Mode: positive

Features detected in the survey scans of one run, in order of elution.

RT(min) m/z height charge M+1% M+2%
7.60 389.164 3.8e1 - - -
7.60 301.246 3.3e1 - - -
7.60 107.087 2.7e1 - - -
7.60 597.305 2.3e1 - - -
7.60 214.155 2.1e1 - - -
7.61 481.315 5.3e1 - - -
7.61 362.292 4.4e1 - - -
7.61 313.242 4.3e1 - - -
7.61 612.294 4.2e1 - - -
7.61 167.143 3.8e1 - - -
7.62 267.062 5.4e1 - - -
7.64 147.119 2.7e1 - - -
7.66 598.305 4.7e1 - - -
7.66 600.297 4.5e1 - - -
7.67 599.319 3.5e1 - - -
7.69 237.146 7.1e1 - - -
7.69 137.133 4.1e1 - - -
7.70 237.143 5.7e1 - - -
7.70 467.269 2.6e1 1 35 -
7.70 453.263 2.5e1 - - -
7.70 271.083 7.7e1 - - -
7.70 162.137 5.4e1 - - -
7.70 119.085 5.1e1 - - -
7.70 273.078 3.9e1 - - -
7.70 750.308 2.3e1 - - -
7.70 121.099 2.3e1 - - -
7.71 270.087 2.2e1 - - -
7.78 186.958 4.2e1 - - -
7.80 111.981 2.0e1 - - -
7.82 110.018 2.0e1 - - -
7.87 467.274 2.2e1 - - -
7.89 141.962 4.4e1 - - -
7.92 680.267 4.6e1 - - -
7.93 602.350 7.4e1 - - -
7.94 679.263 4.5e1 - - -
7.94 569.319 4.1e1 - - -
7.94 682.270 3.8e1 - - -
7.94 684.266 3.3e1 - - -
7.94 630.384 2.7e1 - - -
7.95 505.277 6.4e1 - - -
7.95 1222.541 4.3e1 - - -
7.95 1192.650 3.5e1 - - -
7.95 620.224 3.1e1 - - -
7.96 547.288 8.9e1 - - -
7.96 485.285 7.9e1 - - -
7.96 514.279 2.8e1 - - -
7.96 273.218 2.4e1 - - -
7.97 636.225 6.4e1 1 54 -
7.97 605.287 6.0e1 1 41 -
7.97 566.298 3.3e1 - - -
7.97 583.303 2.4e1 - - -
7.97 299.237 8.5e1 - - -
7.97 312.112 2.3e1 - - -
7.97 111.981 2.3e1 - - -
7.98 529.276 4.6e1 - - -
7.99 511.265 2.7e1 - - -
8.04 115.965 2.1e1 - - -
8.06 557.164 4.3e1 - - -
8.08 283.245 2.1e1 - - -
8.11 141.960 3.8e1 - - -
8.15 149.024 2.8e1 - - -
8.26 100.508 2.0e1 - - -
8.27 112.015 4.0e1 - - -
8.31 1461.789 2.2e1 - - -
8.35 130.966 5.7e1 - - -
8.36 112.012 2.9e1 - - -
8.37 139.987 2.0e1 - - -
8.43 293.214 3.5e1 - - -
8.45 141.957 3.1e1 - - -
8.46 547.282 3.7e1 1 30 -
8.46 636.212 2.5e1 - - -
8.46 605.289 2.0e1 - - -
8.46 186.957 4.8e1 - - -
8.47 111.984 2.3e1 - - -
8.51 265.103 5.7e1 - - -
8.51 497.311 2.1e1 - - -
8.52 265.106 5.8e1 - - -
8.52 141.961 4.3e1 - - -
8.58 111.983 2.8e1 - - -
8.59 128.950 4.3e1 - - -
8.59 186.955 3.8e1 - - -
8.62 432.236 3.0e1 - - -
8.63 128.951 5.3e1 - - -
8.68 265.105 7.9e1 - - -
8.68 100.506 2.0e1 - - -
8.73 186.955 3.6e1 - - -
8.73 115.965 2.1e1 - - -
8.75 130.966 5.4e1 - - -
8.79 141.958 4.0e1 1 19 -
8.83 141.955 2.8e1 - - -
8.85 110.016 2.4e1 - - -
8.87 141.961 4.0e1 - - -
8.89 333.199 2.7e1 - - -
8.89 115.965 2.6e1 - - -
8.90 275.201 4.9e1 - - -
8.96 110.018 2.7e1 - - -
8.96 141.961 4.5e1 - - -
8.99 186.957 4.1e1 - - -
9.00 295.228 2.2e1 - - -
9.04 111.982 2.0e1 - - -
